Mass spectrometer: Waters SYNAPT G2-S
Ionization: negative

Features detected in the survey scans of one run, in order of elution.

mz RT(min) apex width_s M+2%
627.414 18.07 2.1e2 55 -
247.173 18.12 3.1e2 76 -
578.834 18.12 3.1e2 130 -
381.362 18.12 2.8e2 61 -
613.357 18.12 2.8e2 84 -
468.876 18.12 2.6e2 38 -
172.949 18.12 2.3e2 26 -
1064.551 18.12 2.1e2 49 -
443.283 18.17 3.0e2 102 -
249.117 18.17 2.9e2 145 -
263.131 18.17 2.7e2 43 -
323.217 18.17 2.5e2 58 -
237.152 18.17 2.4e2 41 -
299.220 18.17 2.4e2 38 -
432.177 18.17 2.0e2 32 -
243.163 18.22 2.7e2 58 -
244.987 18.22 2.6e2 46 -
327.212 18.22 2.5e2 38 -
319.223 18.22 2.5e2 70 -
527.285 18.22 2.3e2 44 -
339.246 18.22 2.1e2 18 -
119.958 18.27 2.8e2 61 -
1104.779 18.33 2.7e2 37 -
287.184 18.33 2.6e2 73 -
310.145 18.33 2.5e2 55 -
367.206 18.33 2.5e2 67 -
181.007 18.40 3.1e2 40 -
238.075 18.40 2.5e2 46 -
519.345 18.40 2.4e2 67 -
195.033 18.40 2.3e2 20 -
616.313 18.40 2.0e2 32 -
251.018 18.45 2.9e2 47 -
610.522 18.45 2.6e2 73 -
223.104 18.45 2.5e2 41 -
365.147 18.45 2.3e2 32 -
571.320 18.45 2.3e2 34 -
942.566 18.45 2.2e2 55 -
232.935 18.45 2.1e2 35 -
397.148 18.45 1.9e2 23 -
144.055 18.50 2.7e2 44 -
